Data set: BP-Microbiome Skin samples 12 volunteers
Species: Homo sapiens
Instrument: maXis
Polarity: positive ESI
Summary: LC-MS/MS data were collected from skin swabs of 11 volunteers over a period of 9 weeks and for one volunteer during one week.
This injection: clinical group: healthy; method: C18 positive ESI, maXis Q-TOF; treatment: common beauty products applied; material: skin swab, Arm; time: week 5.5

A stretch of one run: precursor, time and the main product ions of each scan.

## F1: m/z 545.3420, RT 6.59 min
| m/z | rel. int. |
|---|---|
| 140.0755 | 824 |
| 144.0776 | 810 |
| 148.9987 | 999 |
| 169.1910 | 715 |
| 173.0762 | 824 |
| 179.1729 | 742 |
| 285.2143 | 689 |
| 329.2216 | 931 |
| 388.2513 | 850 |
| 389.7609 | 702 |
| 403.2508 | 783 |
| 405.2012 | 837 |
| 429.3360 | 742 |
| 467.3669 | 729 |
| 483.2985 | 715 |
| 486.3450 | 702 |
| 504.2936 | 810 |
| 538.8522 | 837 |

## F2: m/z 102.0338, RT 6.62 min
| m/z | rel. int. |
|---|---|
| 79.0162 | 736 |
| 88.0249 | 818 |
| 97.0242 | 999 |

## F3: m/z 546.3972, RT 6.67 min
| m/z | rel. int. |
|---|---|
| 80.0533 | 578 |
| 125.0975 | 401 |
| 133.0863 | 455 |
| 177.1133 | 435 |
| 189.0991 | 476 |
| 211.1413 | 448 |
| 212.1333 | 421 |
| 223.1655 | 415 |
| 229.1204 | 517 |
| 247.2523 | 442 |
| 265.1473 | 448 |
| 285.1003 | 415 |
| 371.2116 | 415 |
| 389.2784 | 421 |
| 484.7595 | 469 |
| 499.8795 | 517 |
| 529.3729 | 999 |
| 544.3934 | 482 |

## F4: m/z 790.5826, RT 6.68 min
| m/z | rel. int. |
|---|---|
| 85.1166 | 492 |
| 102.0677 | 584 |
| 129.0775 | 553 |
| 133.0856 | 799 |
| 134.0865 | 446 |
| 134.1010 | 500 |
| 177.1092 | 461 |
| 199.1245 | 530 |
| 241.1327 | 500 |
| 276.1591 | 569 |
| 296.9249 | 492 |
| 318.1172 | 515 |
| 341.2030 | 453 |
| 346.2300 | 753 |
| 435.2259 | 484 |
| 531.1597 | 461 |
| 787.4233 | 707 |
| 790.5881 | 999 |

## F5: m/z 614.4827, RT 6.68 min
| m/z | rel. int. |
|---|---|
| 97.1025 | 517 |
| 103.0400 | 489 |
| 117.0908 | 496 |
| 134.0872 | 384 |
| 164.0945 | 510 |
| 166.0895 | 503 |
| 168.1066 | 405 |
| 217.1133 | 391 |
| 227.1328 | 461 |
| 335.2038 | 412 |
| 339.8677 | 419 |
| 371.2231 | 398 |
| 582.8772 | 440 |
| 598.4727 | 461 |
| 612.3885 | 503 |
| 612.4820 | 461 |
| 612.7379 | 405 |
| 614.4749 | 999 |

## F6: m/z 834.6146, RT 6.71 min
| m/z | rel. int. |
|---|---|
| 89.0579 | 377 |
| 133.0836 | 324 |
| 158.1074 | 256 |
| 176.1022 | 288 |
| 200.8028 | 350 |
| 227.1328 | 261 |
| 257.1172 | 319 |
| 325.1549 | 340 |
| 354.1651 | 340 |
| 384.1964 | 330 |
| 588.1060 | 277 |
| 603.3265 | 277 |
| 747.5161 | 293 |
| 794.4735 | 261 |
| 812.4031 | 261 |
| 830.1033 | 277 |
| 832.6079 | 330 |
| 834.6144 | 999 |

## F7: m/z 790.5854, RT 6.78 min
| m/z | rel. int. |
|---|---|
| 77.9875 | 459 |
| 117.0919 | 429 |
| 129.0684 | 518 |
| 133.0892 | 437 |
| 146.0937 | 518 |
| 151.0928 | 496 |
| 161.0958 | 496 |
| 161.1160 | 784 |
| 221.1446 | 533 |
| 237.0749 | 400 |
| 265.0668 | 422 |
| 291.1672 | 511 |
| 335.1889 | 392 |
| 343.2216 | 437 |
| 489.8980 | 474 |
| 498.0629 | 400 |
| 520.1661 | 400 |
| 790.5927 | 999 |

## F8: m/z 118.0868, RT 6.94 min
| m/z | rel. int. |
|---|---|
| 118.0868 | 999 |
| 118.1787 | 86 |
| 118.2025 | 45 |

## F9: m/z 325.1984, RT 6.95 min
| m/z | rel. int. |
|---|---|
| 99.9499 | 65 |
| 100.0552 | 44 |
| 175.1511 | 287 |
| 179.1411 | 307 |
| 267.1848 | 158 |
| 269.1314 | 178 |
| 273.8120 | 24 |
| 307.2227 | 303 |
| 307.2590 | 166 |
| 308.2634 | 198 |
| 314.1092 | 194 |
| 317.0651 | 150 |
| 325.2020 | 999 |

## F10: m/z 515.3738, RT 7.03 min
| m/z | rel. int. |
|---|---|
| 101.0620 | 231 |
| 221.1478 | 198 |
| 222.1274 | 320 |
| 233.1522 | 280 |
| 247.1305 | 209 |
| 260.0165 | 220 |
| 273.1808 | 212 |
| 324.1376 | 239 |
| 343.2146 | 227 |
| 399.2756 | 287 |
| 415.2876 | 403 |
| 426.0103 | 227 |
| 441.2978 | 198 |
| 445.1691 | 205 |
| 481.3352 | 201 |
| 505.8576 | 257 |
| 513.3541 | 999 |
| 515.3730 | 298 |

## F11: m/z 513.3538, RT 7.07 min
| m/z | rel. int. |
|---|---|
| 121.1048 | 266 |
| 133.0830 | 313 |
| 191.1795 | 260 |
| 196.8641 | 255 |
| 215.1432 | 319 |
| 228.9667 | 313 |
| 231.1588 | 255 |
| 249.1468 | 287 |
| 309.2726 | 330 |
| 311.2940 | 999 |
| 312.2945 | 367 |
| 328.2301 | 324 |
| 345.2759 | 372 |
| 455.3385 | 319 |
| 478.3115 | 276 |
| 510.3391 | 441 |
| 511.3459 | 542 |
| 513.3517 | 749 |

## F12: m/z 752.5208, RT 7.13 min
| m/z | rel. int. |
|---|---|
| 151.0732 | 310 |
| 171.1202 | 290 |
| 189.1345 | 290 |
| 227.1985 | 295 |
| 231.2012 | 261 |
| 240.0286 | 256 |
| 267.1682 | 315 |
| 315.1597 | 276 |
| 329.0555 | 379 |
| 338.2604 | 266 |
| 397.1882 | 276 |
| 513.8289 | 349 |
| 522.3673 | 266 |
| 624.3906 | 280 |
| 637.3325 | 271 |
| 655.5122 | 276 |
| 684.4023 | 320 |
| 752.5195 | 999 |

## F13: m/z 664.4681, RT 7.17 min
| m/z | rel. int. |
|---|---|
| 90.0632 | 412 |
| 133.0831 | 531 |
| 169.1962 | 476 |
| 197.2271 | 444 |
| 247.2398 | 586 |
| 273.0690 | 404 |
| 335.1346 | 404 |
| 339.1717 | 412 |
| 354.2135 | 468 |
| 457.3774 | 412 |
| 546.3353 | 444 |
| 607.5082 | 420 |
| 611.0707 | 484 |
| 614.4169 | 484 |
| 644.9184 | 428 |
| 647.5007 | 436 |
| 660.5153 | 761 |
| 664.4669 | 999 |

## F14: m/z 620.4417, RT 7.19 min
| m/z | rel. int. |
|---|---|
| 90.0631 | 139 |
| 95.0855 | 134 |
| 135.1111 | 147 |
| 155.1416 | 142 |
| 219.9873 | 131 |
| 263.1414 | 136 |
| 263.1962 | 147 |
| 306.2038 | 136 |
| 315.1914 | 189 |
| 331.1902 | 149 |
| 378.3618 | 152 |
| 379.2826 | 139 |
| 397.2017 | 142 |
| 428.2243 | 142 |
| 495.3426 | 134 |
| 522.4491 | 144 |
| 540.4550 | 257 |
| 620.4413 | 999 |

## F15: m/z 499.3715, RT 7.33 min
| m/z | rel. int. |
|---|---|
| 135.1043 | 336 |
| 155.0972 | 414 |
| 230.1507 | 378 |
| 251.9981 | 280 |
| 253.2050 | 321 |
| 280.1209 | 357 |
| 293.2812 | 280 |
| 308.2250 | 362 |
| 333.1832 | 295 |
| 362.2200 | 305 |
| 375.9415 | 305 |
| 429.1590 | 362 |
| 469.3418 | 326 |
| 490.8521 | 440 |
| 491.3566 | 378 |
| 493.3220 | 300 |
| 497.3628 | 683 |
| 499.3775 | 999 |

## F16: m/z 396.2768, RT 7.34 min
| m/z | rel. int. |
|---|---|
| 89.0642 | 390 |
| 107.0731 | 999 |
| 133.1061 | 572 |
| 161.0934 | 436 |
| 184.2132 | 500 |
| 187.0218 | 527 |
| 213.0579 | 318 |
| 226.9500 | 336 |
| 259.1613 | 427 |
| 275.1590 | 400 |
| 285.0970 | 472 |
| 291.1030 | 291 |
| 337.2852 | 327 |
| 368.6728 | 209 |
| 377.3226 | 300 |
| 377.6625 | 245 |
| 379.6973 | 200 |
| 381.3454 | 381 |

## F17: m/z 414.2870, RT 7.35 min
| m/z | rel. int. |
|---|---|
| 82.9453 | 458 |
| 89.0623 | 444 |
| 107.0682 | 298 |
| 117.0855 | 312 |
| 140.0662 | 278 |
| 187.0277 | 798 |
| 189.0198 | 444 |
| 206.0451 | 444 |
| 207.2081 | 278 |
| 239.0258 | 298 |
| 272.2286 | 312 |
| 272.7635 | 375 |
| 317.3011 | 999 |
| 333.1904 | 368 |
| 334.3199 | 423 |
| 334.3490 | 312 |
| 397.2631 | 361 |
| 399.2331 | 402 |

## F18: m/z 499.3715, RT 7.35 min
| m/z | rel. int. |
|---|---|
| 90.9805 | 449 |
| 107.0660 | 457 |
| 109.1018 | 491 |
| 117.0906 | 889 |
| 133.0877 | 483 |
| 135.1182 | 533 |
| 148.0998 | 440 |
| 283.1802 | 542 |
| 285.1942 | 525 |
| 343.2329 | 517 |
| 353.3050 | 466 |
| 384.2313 | 517 |
| 441.2195 | 999 |
| 445.2193 | 432 |
| 460.3156 | 525 |
| 479.3821 | 432 |
| 497.3636 | 974 |
| 499.3713 | 948 |

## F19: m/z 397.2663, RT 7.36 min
| m/z | rel. int. |
|---|---|
| 89.0567 | 472 |
| 95.9093 | 436 |
| 107.0707 | 999 |
| 185.1317 | 509 |
| 187.0255 | 490 |
| 195.0694 | 390 |
| 241.2036 | 672 |
| 259.1709 | 718 |
| 281.1032 | 400 |
| 300.0296 | 545 |
| 306.2875 | 372 |
| 311.2933 | 518 |
| 317.3036 | 754 |
| 322.1185 | 436 |
| 341.1332 | 472 |
| 378.3353 | 490 |
| 381.1707 | 581 |
| 395.3697 | 381 |

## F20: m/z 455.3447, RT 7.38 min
| m/z | rel. int. |
|---|---|
| 85.1019 | 522 |
| 123.1485 | 455 |
| 131.0681 | 477 |
| 133.0878 | 850 |
| 188.1026 | 999 |
| 189.0773 | 470 |
| 199.1189 | 432 |
| 202.1657 | 507 |
| 210.1171 | 425 |
| 243.1806 | 559 |
| 307.2834 | 544 |
| 340.2074 | 559 |
| 348.7222 | 425 |
| 387.2337 | 455 |
| 425.3089 | 485 |
| 447.3366 | 805 |
| 447.8259 | 485 |
| 448.3279 | 559 |

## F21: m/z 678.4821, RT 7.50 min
| m/z | rel. int. |
|---|---|
| 89.0604 | 30 |
| 111.0770 | 37 |
| 135.0880 | 34 |
| 227.1955 | 34 |
| 275.1950 | 33 |
| 299.9467 | 41 |
| 348.2449 | 32 |
| 417.7498 | 43 |
| 434.4047 | 45 |
| 485.2713 | 41 |
| 547.4041 | 30 |
| 588.3030 | 32 |
| 602.2910 | 30 |
| 635.7375 | 31 |
| 671.7150 | 30 |
| 675.3987 | 39 |
| 676.4013 | 37 |
| 678.4851 | 999 |

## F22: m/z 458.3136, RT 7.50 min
| m/z | rel. int. |
|---|---|
| 83.0820 | 385 |
| 101.0598 | 519 |
| 109.0955 | 385 |
| 125.1418 | 567 |
| 191.2125 | 472 |
| 209.1671 | 472 |
| 211.2431 | 527 |
| 246.8802 | 441 |
| 257.2189 | 512 |
| 294.9412 | 417 |
| 339.2410 | 448 |
| 361.3311 | 999 |
| 378.3647 | 629 |
| 439.3701 | 519 |
| 440.3666 | 472 |
| 443.1963 | 433 |
| 443.3541 | 425 |
| 444.4391 | 527 |

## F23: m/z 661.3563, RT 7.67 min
| m/z | rel. int. |
|---|---|
| 229.1626 | 124 |
| 271.2587 | 99 |
| 275.1854 | 97 |
| 276.7970 | 101 |
| 296.1889 | 113 |
| 429.2785 | 97 |
| 491.3291 | 95 |
| 494.2066 | 97 |
| 517.3502 | 97 |
| 519.2601 | 111 |
| 530.6330 | 107 |
| 542.4208 | 113 |
| 543.4213 | 115 |
| 599.3873 | 107 |
| 601.3113 | 97 |
| 656.3326 | 97 |
| 659.2693 | 105 |
| 661.3560 | 999 |

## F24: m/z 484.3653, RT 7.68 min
| m/z | rel. int. |
|---|---|
| 89.0601 | 522 |
| 123.0558 | 504 |
| 133.0849 | 855 |
| 135.1228 | 549 |
| 210.1200 | 702 |
| 226.9351 | 495 |
| 232.1273 | 549 |
| 335.7609 | 522 |
| 337.2414 | 603 |
| 362.2166 | 603 |
| 370.7233 | 522 |
| 373.2148 | 639 |
| 467.3456 | 639 |
| 478.3229 | 999 |
| 478.8296 | 603 |
| 481.3610 | 882 |
| 482.3669 | 549 |
| 484.3700 | 549 |

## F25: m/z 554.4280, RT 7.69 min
| m/z | rel. int. |
|---|---|
| 89.0567 | 251 |
| 117.0532 | 251 |
| 117.0898 | 198 |
| 128.1487 | 198 |
| 143.1391 | 319 |
| 163.1070 | 239 |
| 173.1599 | 209 |
| 176.9474 | 228 |
| 177.1124 | 201 |
| 239.1519 | 243 |
| 267.1588 | 201 |
| 283.1954 | 266 |
| 356.3344 | 220 |
| 363.2423 | 209 |
| 500.8489 | 216 |
| 515.1866 | 205 |
| 537.4373 | 471 |
| 554.4254 | 999 |

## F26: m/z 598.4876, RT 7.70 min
| m/z | rel. int. |
|---|---|
| 132.0761 | 384 |
| 166.0896 | 319 |
| 180.9891 | 680 |
| 189.0992 | 292 |
| 219.0059 | 279 |
| 221.1361 | 297 |
| 235.0063 | 432 |
| 244.9821 | 358 |
| 259.0335 | 441 |
| 262.9933 | 563 |
| 264.0067 | 305 |
| 315.0933 | 907 |
| 327.2339 | 340 |
| 527.2308 | 301 |
| 579.3245 | 711 |
| 580.3256 | 519 |
| 582.4626 | 331 |
| 598.4798 | 999 |

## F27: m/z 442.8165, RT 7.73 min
| m/z | rel. int. |
|---|---|
| 89.0568 | 285 |
| 133.0885 | 306 |
| 156.1066 | 265 |
| 166.0922 | 418 |
| 191.1826 | 382 |
| 206.0967 | 321 |
| 221.1361 | 311 |
| 232.1366 | 306 |
| 258.9663 | 347 |
| 315.7322 | 285 |
| 329.1859 | 999 |
| 373.8171 | 306 |
| 419.2267 | 270 |
| 425.3805 | 387 |
| 432.3194 | 285 |
| 433.3247 | 311 |
| 434.2953 | 556 |
| 434.8033 | 545 |

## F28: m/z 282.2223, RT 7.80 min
| m/z | rel. int. |
|---|---|
| 80.9487 | 180 |
| 109.1059 | 230 |
| 133.0854 | 159 |
| 135.1158 | 230 |
| 153.1278 | 272 |
| 201.0788 | 84 |
| 211.1354 | 439 |
| 231.8940 | 184 |
| 262.8352 | 121 |
| 263.2769 | 297 |
| 265.2579 | 184 |
| 282.2213 | 999 |

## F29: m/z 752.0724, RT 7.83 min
| m/z | rel. int. |
|---|---|
| 87.0459 | 391 |
| 105.0740 | 403 |
| 115.1119 | 577 |
| 117.0891 | 615 |
| 173.1549 | 999 |
| 193.1501 | 397 |
| 269.7202 | 788 |
| 272.1927 | 416 |
| 298.7377 | 858 |
| 299.2349 | 461 |
| 301.7090 | 384 |
| 387.2730 | 410 |
| 393.3092 | 416 |
| 660.4818 | 391 |
| 743.0502 | 391 |
| 744.5677 | 423 |
| 749.5067 | 474 |
| 752.0716 | 512 |

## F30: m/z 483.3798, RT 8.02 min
| m/z | rel. int. |
|---|---|
| 123.1143 | 59 |
| 126.0665 | 66 |
| 189.1100 | 60 |
| 233.1581 | 100 |
| 266.2561 | 88 |
| 271.1178 | 56 |
| 355.8391 | 62 |
| 365.2643 | 77 |
| 399.1336 | 62 |
| 405.3013 | 62 |
| 413.0056 | 59 |
| 425.2432 | 66 |
| 435.3709 | 57 |
| 449.3351 | 90 |
| 451.3517 | 67 |
| 467.3755 | 77 |
| 481.3586 | 237 |
| 483.3806 | 999 |

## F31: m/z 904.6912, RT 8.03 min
| m/z | rel. int. |
|---|---|
| 97.1005 | 139 |
| 115.1111 | 576 |
| 117.0904 | 280 |
| 140.0732 | 131 |
| 173.1553 | 316 |
| 209.1269 | 197 |
| 231.1961 | 294 |
| 255.2334 | 129 |
| 257.2127 | 129 |
| 289.2404 | 148 |
| 290.9435 | 158 |
| 361.1953 | 124 |
| 562.2915 | 141 |
| 577.3993 | 134 |
| 645.3727 | 131 |
| 812.4139 | 126 |
| 887.6846 | 160 |
| 904.6840 | 999 |

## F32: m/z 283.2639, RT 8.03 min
| m/z | rel. int. |
|---|---|
| 80.9469 | 529 |
| 83.0893 | 411 |
| 93.0687 | 419 |
| 109.0997 | 294 |
| 143.1009 | 419 |
| 151.1466 | 389 |
| 155.1739 | 309 |
| 164.1710 | 338 |
| 165.1735 | 323 |
| 171.1411 | 463 |
| 191.0889 | 257 |
| 223.2367 | 330 |
| 235.8828 | 287 |
| 239.2409 | 367 |
| 242.0410 | 433 |
| 247.2456 | 470 |
| 263.8966 | 184 |
| 265.2547 | 999 |

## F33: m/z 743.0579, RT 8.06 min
| m/z | rel. int. |
|---|---|
| 76.0769 | 308 |
| 115.1117 | 528 |
| 117.0925 | 612 |
| 137.1033 | 299 |
| 157.1214 | 334 |
| 159.1441 | 383 |
| 173.1537 | 999 |
| 175.1371 | 726 |
| 191.1713 | 400 |
| 214.1647 | 321 |
| 243.1758 | 326 |
| 265.1672 | 299 |
| 269.7183 | 299 |
| 298.1454 | 343 |
| 349.2770 | 330 |
| 381.2924 | 528 |
| 485.3414 | 392 |
| 501.3424 | 330 |

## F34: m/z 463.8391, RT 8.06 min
| m/z | rel. int. |
|---|---|
| 79.0567 | 362 |
| 99.0783 | 447 |
| 115.1111 | 987 |
| 117.0927 | 999 |
| 127.0751 | 386 |
| 135.1019 | 374 |
| 173.1545 | 668 |
| 174.1395 | 386 |
| 175.1510 | 429 |
| 192.1786 | 380 |
| 214.1542 | 405 |
| 243.1741 | 398 |
| 298.7430 | 405 |
| 371.2458 | 368 |
| 427.2910 | 386 |
| 429.2809 | 558 |
| 452.8858 | 441 |
| 453.3569 | 392 |

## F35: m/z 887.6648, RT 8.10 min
| m/z | rel. int. |
|---|---|
| 101.0979 | 247 |
| 115.0779 | 112 |
| 115.1118 | 428 |
| 131.1114 | 147 |
| 159.1364 | 108 |
| 160.1536 | 97 |
| 173.1534 | 999 |
| 174.1502 | 175 |
| 175.1341 | 200 |
| 231.2021 | 176 |
| 249.2071 | 150 |
| 269.2521 | 99 |
| 289.2401 | 220 |
| 307.2426 | 180 |
| 343.7451 | 99 |
| 351.2156 | 100 |
| 405.3210 | 130 |
| 419.2386 | 115 |

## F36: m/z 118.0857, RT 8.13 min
| m/z | rel. int. |
|---|---|
| 89.0755 | 471 |
| 112.9665 | 280 |
| 118.0864 | 999 |

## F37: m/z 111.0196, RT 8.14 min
| m/z | rel. int. |
|---|---|
| 88.0222 | 999 |
| 97.0104 | 367 |
| 98.0096 | 402 |
| 106.0174 | 151 |
| 109.0187 | 539 |
| 111.0225 | 503 |

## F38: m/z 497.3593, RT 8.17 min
| m/z | rel. int. |
|---|---|
| 87.0412 | 151 |
| 88.0484 | 143 |
| 117.0962 | 238 |
| 177.1431 | 146 |
| 233.1672 | 177 |
| 246.9054 | 146 |
| 261.1813 | 151 |
| 328.0864 | 161 |
| 339.3327 | 151 |
| 340.2672 | 177 |
| 381.2727 | 551 |
| 382.2826 | 279 |
| 395.2985 | 146 |
| 413.3138 | 179 |
| 439.3159 | 177 |
| 448.9223 | 143 |
| 479.3876 | 179 |
| 497.3619 | 999 |

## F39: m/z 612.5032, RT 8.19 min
| m/z | rel. int. |
|---|---|
| 97.1064 | 289 |
| 99.0773 | 243 |
| 111.0791 | 270 |
| 133.0846 | 380 |
| 161.1287 | 216 |
| 177.1537 | 262 |
| 210.1200 | 251 |
| 233.0884 | 266 |
| 313.3171 | 247 |
| 371.2244 | 228 |
| 381.8968 | 235 |
| 433.3036 | 247 |
| 437.3102 | 258 |
| 471.8861 | 277 |
| 595.4733 | 228 |
| 596.4675 | 258 |
| 609.3373 | 224 |
| 612.5118 | 999 |

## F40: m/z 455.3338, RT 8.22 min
| m/z | rel. int. |
|---|---|
| 135.0765 | 87 |
| 169.1987 | 292 |
| 191.9032 | 102 |
| 215.1347 | 613 |
| 237.1454 | 314 |
| 239.2317 | 262 |
| 252.1242 | 204 |
| 339.2265 | 182 |
| 340.7183 | 335 |
| 368.2224 | 474 |
| 381.1978 | 153 |
| 381.3259 | 226 |
| 389.2704 | 321 |
| 404.1775 | 350 |
| 421.3495 | 379 |
| 435.3709 | 335 |
| 453.3558 | 306 |
| 455.3344 | 999 |

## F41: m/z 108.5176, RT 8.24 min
| m/z | rel. int. |
|---|---|
| 98.0136 | 999 |
| 99.5091 | 980 |

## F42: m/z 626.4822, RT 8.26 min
| m/z | rel. int. |
|---|---|
| 107.9710 | 285 |
| 133.0860 | 335 |
| 134.1034 | 305 |
| 135.0027 | 305 |
| 141.1624 | 305 |
| 161.0853 | 276 |
| 177.1113 | 596 |
| 178.1128 | 290 |
| 191.0918 | 325 |
| 220.7872 | 354 |
| 220.9438 | 285 |
| 229.1415 | 300 |
| 236.9252 | 290 |
| 297.1408 | 285 |
| 493.3585 | 295 |
| 569.8199 | 295 |
| 624.3347 | 580 |
| 626.4788 | 999 |

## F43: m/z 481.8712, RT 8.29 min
| m/z | rel. int. |
|---|---|
| 101.0963 | 220 |
| 115.0381 | 207 |
| 115.1116 | 346 |
| 117.0897 | 701 |
| 134.1149 | 194 |
| 173.1552 | 999 |
| 175.1325 | 327 |
| 185.1354 | 407 |
| 195.1527 | 226 |
| 203.1624 | 239 |
| 231.1940 | 275 |
| 233.1749 | 440 |
| 243.1734 | 207 |
| 270.2479 | 262 |
| 290.2316 | 194 |
| 359.2372 | 194 |
| 407.3050 | 226 |
| 419.3322 | 197 |

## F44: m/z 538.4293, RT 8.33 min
| m/z | rel. int. |
|---|---|
| 89.0632 | 527 |
| 180.0974 | 315 |
| 183.2107 | 342 |
| 213.1506 | 342 |
| 228.0893 | 364 |
| 271.2225 | 266 |
| 312.3006 | 288 |
| 322.2076 | 310 |
| 347.1774 | 413 |
| 403.2786 | 304 |
| 423.3040 | 445 |
| 425.3209 | 304 |
| 478.0900 | 266 |
| 493.4018 | 755 |
| 505.7588 | 380 |
| 511.4210 | 353 |
| 536.3215 | 445 |
| 538.4342 | 999 |

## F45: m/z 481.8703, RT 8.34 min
| m/z | rel. int. |
|---|---|
| 99.0911 | 181 |
| 115.1115 | 999 |
| 116.1136 | 119 |
| 117.0909 | 328 |
| 173.1534 | 961 |
| 174.1570 | 141 |
| 175.1386 | 157 |
| 184.8856 | 145 |
| 185.1399 | 155 |
| 203.1646 | 133 |
| 231.1964 | 232 |
| 233.1732 | 191 |
| 249.2066 | 203 |
| 289.2303 | 121 |
| 313.1972 | 117 |
| 347.2798 | 131 |
| 371.2345 | 157 |
| 480.3444 | 171 |

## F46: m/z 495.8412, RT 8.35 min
| m/z | rel. int. |
|---|---|
| 89.0567 | 115 |
| 99.0812 | 108 |
| 111.1147 | 107 |
| 115.1125 | 193 |
| 117.0575 | 131 |
| 173.1527 | 229 |
| 185.1641 | 139 |
| 199.1413 | 107 |
| 205.1251 | 117 |
| 215.1317 | 105 |
| 231.2134 | 115 |
| 272.2064 | 127 |
| 296.8666 | 119 |
| 301.2157 | 108 |
| 449.3820 | 215 |
| 477.3839 | 110 |
| 493.3616 | 112 |
| 495.8409 | 999 |

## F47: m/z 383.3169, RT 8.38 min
| m/z | rel. int. |
|---|---|
| 81.0686 | 149 |
| 95.0856 | 268 |
| 97.0986 | 339 |
| 165.1582 | 135 |
| 184.2105 | 176 |
| 184.8883 | 169 |
| 199.1497 | 180 |
| 250.8223 | 125 |
| 295.3273 | 257 |
| 309.2868 | 240 |
| 312.1814 | 196 |
| 321.2343 | 176 |
| 326.8453 | 193 |
| 338.3301 | 156 |
| 350.3890 | 129 |
| 351.2230 | 149 |
| 360.1873 | 119 |
| 383.3143 | 999 |

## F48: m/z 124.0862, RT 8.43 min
| m/z | rel. int. |
|---|---|
| 123.0492 | 118 |
| 123.0735 | 180 |
| 123.0911 | 306 |
| 123.9705 | 177 |
| 124.0369 | 180 |
| 124.0872 | 999 |
| 124.1078 | 255 |
| 124.1277 | 59 |

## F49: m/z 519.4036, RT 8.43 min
| m/z | rel. int. |
|---|---|
| 81.0274 | 333 |
| 118.0987 | 372 |
| 156.0990 | 316 |
| 173.1534 | 999 |
| 185.1317 | 344 |
| 187.0354 | 300 |
| 214.1591 | 389 |
| 231.1948 | 560 |
| 240.8858 | 328 |
| 243.1713 | 611 |
| 269.7188 | 372 |
| 290.2285 | 405 |
| 324.8108 | 361 |
| 328.2737 | 344 |
| 465.4094 | 305 |
| 477.3083 | 350 |
| 485.3752 | 527 |
| 513.3563 | 328 |

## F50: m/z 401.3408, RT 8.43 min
| m/z | rel. int. |
|---|---|
| 127.0707 | 491 |
| 142.0329 | 610 |
| 157.1016 | 610 |
| 173.1312 | 728 |
| 173.1521 | 491 |
| 194.1321 | 372 |
| 196.8671 | 474 |
| 207.0594 | 423 |
| 213.0492 | 398 |
| 339.9850 | 415 |
| 382.3476 | 372 |
| 383.3224 | 398 |
| 384.3093 | 406 |
| 385.2607 | 618 |
| 397.3843 | 415 |
| 399.2212 | 415 |
| 399.3088 | 491 |
| 401.3362 | 999 |

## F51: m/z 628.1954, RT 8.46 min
| m/z | rel. int. |
|---|---|
| 140.1227 | 352 |
| 207.0380 | 352 |
| 223.0657 | 463 |
| 281.0523 | 379 |
| 285.0136 | 458 |
| 285.0433 | 405 |
| 299.0771 | 442 |
| 301.0615 | 410 |
| 303.0191 | 405 |
| 345.2137 | 615 |
| 355.0685 | 520 |
| 356.0702 | 626 |
| 371.1018 | 825 |
| 371.2309 | 489 |
| 372.1002 | 999 |
| 373.0956 | 689 |
| 445.1213 | 400 |
| 481.3778 | 405 |

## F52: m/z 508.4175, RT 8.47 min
| m/z | rel. int. |
|---|---|
| 79.0568 | 455 |
| 80.9469 | 349 |
| 115.1104 | 777 |
| 117.0911 | 999 |
| 117.1180 | 338 |
| 173.1521 | 909 |
| 173.1736 | 365 |
| 175.1331 | 581 |
| 176.1392 | 645 |
| 181.1208 | 338 |
| 203.1619 | 344 |
| 219.8666 | 375 |
| 231.1958 | 365 |
| 233.1779 | 824 |
| 251.1342 | 349 |
| 265.2581 | 365 |
| 269.7286 | 407 |
| 381.7999 | 360 |

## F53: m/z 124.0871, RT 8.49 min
| m/z | rel. int. |
|---|---|
| 96.1762 | 330 |
| 124.0872 | 999 |

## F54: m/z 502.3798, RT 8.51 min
| m/z | rel. int. |
|---|---|
| 89.0624 | 305 |
| 99.0833 | 345 |
| 101.0942 | 331 |
| 115.1106 | 646 |
| 116.8877 | 270 |
| 117.0910 | 999 |
| 136.1091 | 331 |
| 145.1224 | 305 |
| 145.1391 | 297 |
| 169.0954 | 353 |
| 173.1534 | 436 |
| 174.1644 | 270 |
| 184.8884 | 301 |
| 231.0595 | 270 |
| 291.2286 | 305 |
| 320.8605 | 345 |
| 437.8095 | 284 |
| 500.4054 | 541 |

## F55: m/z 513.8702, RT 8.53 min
| m/z | rel. int. |
|---|---|
| 81.0303 | 414 |
| 101.0971 | 225 |
| 115.1115 | 728 |
| 117.0917 | 814 |
| 173.1532 | 999 |
| 174.1567 | 178 |
| 175.1328 | 241 |
| 185.1332 | 226 |
| 214.1532 | 110 |
| 231.1955 | 223 |
| 233.1734 | 280 |
| 234.1782 | 98 |
| 243.1759 | 206 |
| 289.2440 | 126 |
| 347.2722 | 133 |
| 371.2410 | 99 |
| 425.3030 | 105 |
| 464.3625 | 103 |

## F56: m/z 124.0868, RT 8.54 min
| m/z | rel. int. |
|---|---|
| 122.6615 | 32 |
| 123.0890 | 179 |
| 123.6122 | 279 |
| 124.0875 | 999 |
| 124.4713 | 195 |

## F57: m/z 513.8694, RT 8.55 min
| m/z | rel. int. |
|---|---|
| 81.0302 | 244 |
| 115.0710 | 175 |
| 115.1112 | 965 |
| 117.0907 | 710 |
| 135.1111 | 155 |
| 173.1519 | 999 |
| 174.1556 | 222 |
| 175.1342 | 338 |
| 177.1059 | 164 |
| 185.1346 | 390 |
| 203.1758 | 155 |
| 214.1526 | 419 |
| 231.1961 | 352 |
| 233.1696 | 253 |
| 233.7898 | 202 |
| 243.1756 | 399 |
| 251.2095 | 184 |
| 430.2878 | 242 |

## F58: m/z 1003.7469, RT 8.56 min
| m/z | rel. int. |
|---|---|
| 97.0652 | 256 |
| 115.1108 | 402 |
| 116.1196 | 227 |
| 117.0906 | 373 |
| 173.1554 | 999 |
| 175.1562 | 249 |
| 231.2005 | 721 |
| 307.2343 | 216 |
| 328.7562 | 252 |
| 334.1742 | 260 |
| 527.1442 | 256 |
| 600.4309 | 238 |
| 612.2650 | 216 |
| 774.5781 | 289 |
| 796.0590 | 220 |
| 801.4413 | 252 |
| 941.6071 | 216 |
| 1001.1288 | 278 |

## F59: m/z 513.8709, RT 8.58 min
| m/z | rel. int. |
|---|---|
| 99.0771 | 256 |
| 101.0949 | 285 |
| 108.0824 | 269 |
| 115.1147 | 458 |
| 117.0903 | 483 |
| 157.0989 | 277 |
| 173.1546 | 999 |
| 175.1308 | 252 |
| 185.1299 | 252 |
| 214.1550 | 264 |
| 227.1294 | 269 |
| 231.2091 | 344 |
| 232.2027 | 281 |
| 252.1903 | 277 |
| 289.2367 | 323 |
| 319.2417 | 264 |
| 349.2545 | 327 |
| 483.3775 | 281 |

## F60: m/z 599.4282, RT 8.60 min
| m/z | rel. int. |
|---|---|
| 99.0804 | 175 |
| 117.0909 | 307 |
| 157.1242 | 240 |
| 157.1464 | 160 |
| 173.1024 | 163 |
| 206.1364 | 145 |
| 227.1986 | 155 |
| 291.2216 | 142 |
| 310.2490 | 168 |
| 319.7390 | 175 |
| 329.3226 | 150 |
| 389.2705 | 173 |
| 397.3802 | 142 |
| 485.3022 | 160 |
| 489.3484 | 155 |
| 590.9631 | 155 |
| 597.4420 | 199 |
| 599.4343 | 999 |

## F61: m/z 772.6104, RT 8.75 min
| m/z | rel. int. |
|---|---|
| 94.0667 | 359 |
| 117.0898 | 453 |
| 125.0662 | 333 |
| 171.1379 | 999 |
| 172.1497 | 416 |
| 173.1498 | 937 |
| 175.1359 | 416 |
| 177.1191 | 338 |
| 184.0781 | 343 |
| 184.8855 | 380 |
| 214.1530 | 406 |
| 231.1933 | 432 |
| 233.1750 | 484 |
| 327.7693 | 370 |
| 464.3674 | 333 |
| 664.9619 | 333 |
| 770.6057 | 572 |
| 772.6072 | 510 |

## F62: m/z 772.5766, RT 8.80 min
| m/z | rel. int. |
|---|---|
| 101.0969 | 438 |
| 115.1129 | 680 |
| 173.1519 | 999 |
| 175.1284 | 471 |
| 176.1470 | 342 |
| 185.1357 | 647 |
| 231.2020 | 357 |
| 232.1878 | 333 |
| 233.1743 | 533 |
| 261.2006 | 376 |
| 270.7252 | 338 |
| 281.7035 | 380 |
| 291.2190 | 461 |
| 298.7397 | 528 |
| 357.2618 | 342 |
| 405.3289 | 519 |
| 473.3511 | 366 |
| 554.4268 | 390 |

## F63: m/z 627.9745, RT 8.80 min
| m/z | rel. int. |
|---|---|
| 99.0787 | 999 |
| 115.0743 | 403 |
| 117.0919 | 634 |
| 157.1264 | 833 |
| 175.1327 | 410 |
| 177.1157 | 429 |
| 206.1393 | 563 |
| 233.1763 | 583 |
| 247.1741 | 544 |
| 252.8539 | 403 |
| 262.1331 | 455 |
| 262.2072 | 435 |
| 273.2102 | 410 |
| 277.3098 | 423 |
| 355.2731 | 544 |
| 427.3118 | 487 |
| 548.3723 | 429 |
| 625.3279 | 455 |

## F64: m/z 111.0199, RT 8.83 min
| m/z | rel. int. |
|---|---|
| 97.0143 | 999 |

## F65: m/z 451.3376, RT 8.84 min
| m/z | rel. int. |
|---|---|
| 80.9433 | 253 |
| 89.0585 | 420 |
| 111.0477 | 380 |
| 140.0661 | 280 |
| 163.0318 | 286 |
| 177.1245 | 360 |
| 216.9199 | 320 |
| 254.1643 | 393 |
| 285.8391 | 286 |
| 358.7474 | 346 |
| 366.1387 | 320 |
| 379.9451 | 226 |
| 380.2513 | 233 |
| 395.1798 | 240 |
| 396.0260 | 273 |
| 403.8098 | 253 |
| 449.3688 | 373 |
| 451.3395 | 999 |

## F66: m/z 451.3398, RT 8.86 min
| m/z | rel. int. |
|---|---|
| 80.9451 | 100 |
| 107.0825 | 64 |
| 117.0640 | 90 |
| 179.1038 | 51 |
| 199.1863 | 73 |
| 225.9091 | 76 |
| 230.0000 | 93 |
| 231.1863 | 60 |
| 257.2129 | 94 |
| 280.1942 | 50 |
| 284.8051 | 77 |
| 290.8453 | 48 |
| 332.1535 | 67 |
| 405.3536 | 60 |
| 433.3990 | 53 |
| 449.3396 | 53 |
| 449.4703 | 48 |
| 451.3377 | 999 |

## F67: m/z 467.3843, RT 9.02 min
| m/z | rel. int. |
|---|---|
| 109.0997 | 152 |
| 149.0584 | 196 |
| 163.9063 | 183 |
| 182.8882 | 135 |
| 184.8922 | 325 |
| 216.9317 | 217 |
| 241.0864 | 183 |
| 246.9399 | 152 |
| 284.2652 | 149 |
| 299.1214 | 193 |
| 383.7951 | 200 |
| 392.3596 | 169 |
| 404.7734 | 227 |
| 448.8510 | 139 |
| 451.3900 | 142 |
| 465.2466 | 166 |
| 465.3703 | 999 |
| 467.3878 | 305 |

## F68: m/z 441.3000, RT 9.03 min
| m/z | rel. int. |
|---|---|
| 81.0686 | 624 |
| 90.9749 | 874 |
| 112.0429 | 846 |
| 141.0915 | 846 |
| 190.1778 | 999 |
| 201.1607 | 527 |
| 203.1789 | 777 |
| 215.1902 | 735 |
| 273.1183 | 430 |
| 275.2019 | 902 |
| 294.2898 | 763 |
| 315.1444 | 888 |
| 377.6703 | 916 |
| 380.7052 | 513 |
| 424.3707 | 874 |
| 424.4117 | 500 |
| 425.3951 | 458 |
| 439.2456 | 444 |

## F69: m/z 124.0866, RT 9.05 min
| m/z | rel. int. |
|---|---|
| 96.3283 | 138 |
| 124.0880 | 999 |

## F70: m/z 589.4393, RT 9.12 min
| m/z | rel. int. |
|---|---|
| 115.1123 | 579 |
| 117.0913 | 728 |
| 118.0944 | 244 |
| 135.1044 | 285 |
| 137.0453 | 452 |
| 173.1552 | 619 |
| 174.1397 | 262 |
| 175.1323 | 999 |
| 177.1220 | 262 |
| 184.8920 | 312 |
| 214.1594 | 267 |
| 231.1592 | 470 |
| 247.1243 | 244 |
| 291.2196 | 258 |
| 305.2066 | 289 |
| 412.3477 | 294 |
| 416.2199 | 285 |
| 424.2643 | 253 |

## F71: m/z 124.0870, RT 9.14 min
| m/z | rel. int. |
|---|---|
| 92.9690 | 128 |
| 124.0875 | 999 |

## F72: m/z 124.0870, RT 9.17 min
| m/z | rel. int. |
|---|---|
| 123.0905 | 175 |
| 124.0349 | 165 |
| 124.0875 | 999 |
| 124.2253 | 65 |
| 124.2585 | 97 |
| 124.4669 | 67 |

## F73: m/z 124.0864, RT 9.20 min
| m/z | rel. int. |
|---|---|
| 107.0621 | 114 |
| 124.0889 | 999 |

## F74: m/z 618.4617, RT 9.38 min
| m/z | rel. int. |
|---|---|
| 83.0840 | 382 |
| 101.0980 | 395 |
| 115.0723 | 407 |
| 115.1118 | 697 |
| 117.0927 | 999 |
| 118.0966 | 382 |
| 173.1555 | 968 |
| 191.1249 | 506 |
| 233.1783 | 574 |
| 269.2719 | 376 |
| 283.2876 | 382 |
| 286.8554 | 444 |
| 289.2340 | 376 |
| 291.2164 | 438 |
| 298.7298 | 395 |
| 309.2287 | 389 |
| 457.3269 | 524 |
| 615.9658 | 401 |
